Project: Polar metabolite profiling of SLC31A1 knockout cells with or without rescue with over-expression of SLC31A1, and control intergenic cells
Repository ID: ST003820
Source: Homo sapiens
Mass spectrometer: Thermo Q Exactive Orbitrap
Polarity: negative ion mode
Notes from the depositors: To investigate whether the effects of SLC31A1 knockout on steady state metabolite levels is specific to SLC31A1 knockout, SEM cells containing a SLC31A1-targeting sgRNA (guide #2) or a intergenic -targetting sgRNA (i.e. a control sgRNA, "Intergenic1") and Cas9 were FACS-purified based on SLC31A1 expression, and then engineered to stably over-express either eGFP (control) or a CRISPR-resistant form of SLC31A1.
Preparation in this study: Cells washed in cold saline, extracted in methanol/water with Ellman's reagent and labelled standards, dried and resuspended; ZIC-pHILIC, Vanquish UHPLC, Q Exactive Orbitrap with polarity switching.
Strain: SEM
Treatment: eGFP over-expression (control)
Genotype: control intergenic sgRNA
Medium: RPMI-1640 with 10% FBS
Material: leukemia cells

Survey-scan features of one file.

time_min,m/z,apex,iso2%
8.98,197.808,4.5e6,-
8.98,354.057,3.9e6,-
9.00,339.074,2.2e8,3
9.00,338.078,5.4e7,-
9.01,171.006,5.3e6,-
9.09,94.981,2.3e7,-
9.14,135.030,9.0e6,-
9.32,662.103,4.8e6,7
9.33,145.062,4.5e7,1
9.33,540.055,4.4e6,5
9.35,94.981,3.5e7,-
9.35,217.035,1.7e7,1
9.38,130.999,5.1e6,-
9.41,124.007,5.8e7,4
9.41,456.087,6.8e6,9
9.43,94.981,3.7e7,-
9.43,106.996,4.6e6,-
9.46,131.046,1.6e7,-
9.54,188.056,2.1e7,1
9.57,161.045,6.7e6,-
9.61,272.883,6.5e6,-
9.65,194.906,1.9e7,-
9.67,182.009,1.4e7,-
9.67,229.976,1.1e7,4
9.67,329.902,7.4e6,6
9.67,460.961,4.2e6,7
9.70,138.020,4.1e6,-
9.75,153.997,4.2e7,-
9.75,130.051,4.2e6,-
9.77,297.912,9.3e6,2
9.78,104.035,5.0e6,-
9.78,74.025,5.0e6,-
9.81,146.046,3.8e8,-
9.81,214.049,1.9e7,3
9.83,106.996,5.6e6,-
9.86,102.056,2.4e7,-
9.86,315.081,4.2e6,-
9.86,114.020,3.8e6,-
9.86,168.028,3.8e6,-
9.89,174.041,2.9e8,1
